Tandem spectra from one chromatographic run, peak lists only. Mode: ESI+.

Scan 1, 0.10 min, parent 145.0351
* 84.9598	799
* 97.0076	77
* 102.9702	215
* 120.9808	125
* 121.9661	163
* 122.0192	999

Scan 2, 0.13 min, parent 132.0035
* 71.9295	98
* 72.9373	465
* 86.0965	233
* 88.0041	60
* 89.9398	42
* 90.9034	42
* 90.9476	280
* 97.0076	192
* 99.0032	450
* 107.9504	75
* 108.9581	84
* 113.9636	318
* 122.0191	999
* 125.9610	146

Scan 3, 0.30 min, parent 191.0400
* 62.9821	79
* 76.0759	9
* 80.9479	63
* 84.0808	8
* 100.0215	9
* 132.9871	69
* 134.0187	46
* 146.0275	21
* 148.9646	9
* 173.0297	208
* 174.0134	18
* 174.9975	12
* 191.0402	999

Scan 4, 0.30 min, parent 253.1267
* 80.9479	201
* 82.9449	73
* 135.0027	999
* 136.0062	41
* 138.0524	192
* 140.0681	271
* 160.0347	79
* 194.0221	333
* 195.0248	47
* 196.0184	35

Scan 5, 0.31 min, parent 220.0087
* 80.9478	39
* 82.9450	45
* 144.1018	358
* 145.1054	47
* 159.0503	51
* 162.0139	68
* 162.0501	999
* 177.0610	103

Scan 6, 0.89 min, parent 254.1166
* 60.0447	59
* 84.9597	66
* 120.0805	140
* 148.1119	167
* 166.0865	64
* 175.1233	67
* 254.1170	999

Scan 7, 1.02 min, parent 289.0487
* 56.9651	71
* 84.9598	42
* 174.0221	60
* 192.0331	142
* 206.0489	38
* 215.0491	71
* 217.0649	219
* 233.0591	44
* 235.0751	116
* 243.0424	57
* 261.0542	999
* 262.0583	74
* 279.0644	396
* 280.0669	33

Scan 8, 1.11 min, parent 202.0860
* 156.0807	167
* 184.0755	999
* 185.0790	68
* 202.0859	507

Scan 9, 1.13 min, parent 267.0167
* 56.9652	46
* 74.0604	48
* 84.9597	176
* 111.9842	75
* 113.9637	430
* 131.9743	185
* 140.9996	156
* 148.9887	47
* 159.0103	55
* 193.0170	999
* 211.0276	943
* 213.0457	40
* 239.0232	167
* 257.0331	256

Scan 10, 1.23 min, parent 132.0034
* 69.0700	43
* 72.9373	330
* 86.0964	843
* 88.0040	42
* 90.9031	74
* 90.9475	158
* 97.0074	147
* 99.0031	525
* 107.9502	53
* 108.9583	58
* 113.9636	218
* 122.0191	999
* 125.9605	65

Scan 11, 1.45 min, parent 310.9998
* 178.0173	87
* 179.8436	54
* 180.0331	71
* 196.0279	246
* 198.0433	249
* 206.0125	108
* 219.8540	56
* 224.0228	999
* 242.0341	240
* 243.0381	51
* 266.1013	61
* 287.9841	709
* 288.9260	77
* 305.9955	465

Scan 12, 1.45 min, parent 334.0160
* 167.7916	61
* 178.0176	284
* 180.0334	73
* 196.0275	327
* 198.0435	141
* 206.0123	119
* 224.0230	999
* 242.0341	143
* 269.9723	75
* 287.9839	850
* 305.9951	340

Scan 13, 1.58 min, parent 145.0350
* 56.9652	35
* 84.9597	782
* 97.0075	97
* 102.9701	213
* 120.9807	127
* 121.9660	83
* 122.0191	999

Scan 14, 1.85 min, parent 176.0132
* 55.9348	45
* 87.9479	32
* 97.0076	232
* 106.9918	316
* 120.0195	35
* 125.0024	999
* 125.9608	38
* 128.9503	282
* 135.9451	83
* 146.9615	196
* 148.0197	33
* 153.9561	65
* 158.0028	230
* 176.0133	151

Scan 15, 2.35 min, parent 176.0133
* 55.9348	62
* 84.9598	40
* 90.9476	42
* 97.0075	228
* 106.9918	288
* 107.9496	34
* 125.0025	999
* 125.9611	59
* 128.9507	276
* 135.9451	63
* 146.9614	280
* 153.9556	57
* 158.0029	182
* 176.0131	70

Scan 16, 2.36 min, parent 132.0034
* 72.9373	333
* 86.0964	442
* 90.9032	33
* 90.9477	169
* 97.0075	135
* 99.0031	561
* 108.9582	45
* 113.9636	219
* 122.0191	999
* 125.9609	62

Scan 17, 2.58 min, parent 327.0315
* 58.9963	44
* 181.0170	320
* 183.0338	49
* 199.0277	842
* 206.0112	71
* 217.0382	77
* 224.0230	84
* 244.9781	63
* 262.9892	999
* 266.7743	41
* 280.9993	768
* 286.0061	62
* 304.0163	85

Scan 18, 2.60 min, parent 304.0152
* 181.0173	406
* 199.0275	917
* 208.7783	77
* 217.0391	106
* 253.8788	70
* 262.9894	999
* 280.9997	832
* 286.0043	107

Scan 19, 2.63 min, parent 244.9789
* 68.9056	40
* 72.0636	47
* 75.9980	39
* 86.0965	999
* 180.9935	58
* 181.0168	228
* 183.0325	56
* 184.0043	60
* 199.0275	762
* 201.0437	71
* 217.0373	108
* 222.0216	88
* 237.0557	44

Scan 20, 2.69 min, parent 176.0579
* 55.9349	41
* 97.0076	291
* 106.9918	361
* 107.9786	36
* 125.0024	999
* 128.9505	291
* 135.9455	81
* 146.9612	216
* 148.0186	57
* 153.9558	149
* 158.0024	233

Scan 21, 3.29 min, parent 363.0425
* 84.9598	47
* 180.0443	66
* 198.0545	73
* 208.0391	235
* 226.0498	116
* 317.0366	71
* 335.0476	338
* 344.0522	59
* 353.0590	999
* 354.0620	103
* 363.0430	477

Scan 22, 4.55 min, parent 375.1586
* 148.0505	267
* 148.0868	70
* 149.0548	32
* 176.0818	999
* 177.0855	208
* 375.1590	323

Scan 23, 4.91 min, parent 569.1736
* 52.9286	68
* 62.9718	55
* 124.0866	107
* 137.9824	77
* 184.0732	300
* 204.0440	174
* 279.0908	334
* 291.0903	999
* 398.1281	954
* 549.5910	80
* 553.4393	86

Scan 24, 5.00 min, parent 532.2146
* 89.0595	54
* 133.0854	60
* 134.9709	54
* 154.9314	81
* 172.9427	611
* 190.9539	652
* 195.9585	544
* 213.9691	469
* 351.4032	58
* 409.1355	80
* 427.1437	381
* 445.1558	999
* 446.1596	108
* 515.1385	56

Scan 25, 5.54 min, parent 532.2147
* 154.9318	168
* 172.9427	805
* 190.9531	851
* 195.9585	777
* 213.9692	668
* 257.2260	64
* 258.2286	65
* 347.1886	127
* 365.2004	84
* 409.1361	65
* 427.1455	405
* 445.1566	999
* 446.1603	101
* 486.1822	160

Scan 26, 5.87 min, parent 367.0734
* 57.0339	31
* 90.9766	124
* 185.0959	999
* 186.0992	60
* 201.0907	87
* 247.0044	163
* 259.0412	103
* 265.0134	104
* 273.0202	89
* 288.0316	97
* 344.0576	37

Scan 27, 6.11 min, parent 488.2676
* 292.7000	42
* 426.2657	78
* 470.2587	96
* 488.2678	999

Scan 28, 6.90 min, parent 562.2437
* 52.9540	46
* 104.1067	429
* 184.0730	64
* 221.9816	57
* 234.0048	58
* 311.1333	63
* 455.1873	269
* 473.1971	999
* 474.1996	62

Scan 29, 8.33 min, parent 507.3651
* 104.1070	164
* 300.3533	38
* 339.2508	999
* 340.2540	65
* 507.3671	394

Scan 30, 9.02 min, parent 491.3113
* 77.9690	143
* 91.9268	109
* 109.8933	88
* 165.0919	96
* 211.0706	562
* 211.7634	88
* 254.7281	106
* 268.1397	954
* 269.1477	667
* 491.3131	999

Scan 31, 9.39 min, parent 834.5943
* 86.0963	213
* 146.9819	155
* 184.0732	528
* 224.2368	104
* 236.2370	999
* 237.2397	40
* 252.2688	41
* 254.2476	107
* 264.2681	681
* 265.2711	40
* 282.2783	85
* 492.4761	328
* 493.4786	45
* 652.6021	43

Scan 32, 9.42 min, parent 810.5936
* 86.0964	297
* 124.9998	52
* 146.9815	300
* 184.0732	999
* 185.0771	88

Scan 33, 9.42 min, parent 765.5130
* 57.0707	64
* 57.9068	49
* 86.0965	382
* 146.9818	340
* 184.0732	999
* 370.2571	84
* 406.1969	68
* 483.1304	76
* 514.4598	423
* 623.4979	88
* 624.5147	88
* 638.4523	95
* 696.3733	81
* 697.5271	124

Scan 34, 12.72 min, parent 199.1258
* 91.9270	68
* 99.9412	33
* 115.8771	36
* 169.0797	203
* 181.1155	999
* 182.1189	124
* 191.9236	39
* 199.1270	154

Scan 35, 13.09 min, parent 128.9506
* 70.9419	42
* 77.0011	46
* 86.0064	999
* 86.9557	46
* 88.9526	147
* 95.0116	171
* 97.0076	71
* 106.9632	36
* 111.9683	326

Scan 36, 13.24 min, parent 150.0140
* 67.9352	446
* 99.0032	233
* 100.0243	215
* 105.9631	177
* 107.9505	220
* 122.0192	999
* 125.9610	281
* 126.9719	531
* 128.0191	394
* 130.9663	236
* 140.0300	147
* 140.9513	303
* 144.9826	345
* 150.0142	904

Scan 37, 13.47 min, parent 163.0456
* 80.9451	130
* 84.9597	187
* 98.9556	46
* 102.9702	48
* 116.9660	479
* 139.9820	999
* 140.0296	198
* 140.9825	53
* 163.0459	82

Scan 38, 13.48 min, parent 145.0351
* 56.9652	41
* 62.9294	133
* 84.9597	849
* 97.0075	79
* 102.9702	244
* 103.9556	63
* 116.9721	31
* 118.9671	43
* 120.9807	148
* 121.9661	827
* 122.0191	999

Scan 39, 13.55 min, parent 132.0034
* 71.9295	97
* 72.9373	999
* 86.0964	277
* 88.0041	82
* 89.9398	69
* 90.9032	62
* 90.9476	585
* 97.0083	149
* 99.0032	400
* 107.9503	84
* 108.9581	171
* 113.9636	592
* 122.0191	863
* 125.9609	204

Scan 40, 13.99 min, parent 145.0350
* 56.9652	35
* 62.9294	105
* 84.9597	848
* 97.0075	84
* 102.9702	238
* 103.9555	47
* 120.9807	139
* 121.9660	553
* 122.0191	999

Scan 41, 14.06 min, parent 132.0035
* 71.9297	73
* 72.9374	828
* 86.0965	336
* 88.0040	65
* 89.0021	50
* 90.9031	62
* 90.9477	466
* 97.0084	175
* 99.0033	446
* 107.9504	76
* 108.9582	110
* 113.9637	517
* 122.0192	999
* 125.9608	143

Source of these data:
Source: Homo sapiens
Acquired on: Q Exactive
Sample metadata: material: serum (NIST SRM 1950); method: Kinetex 2.6 um C18; dose: dilution factor 1; extract: 80% ethanol
Title: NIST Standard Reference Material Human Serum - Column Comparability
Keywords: GNPS, NIST, Serum, Chromatography
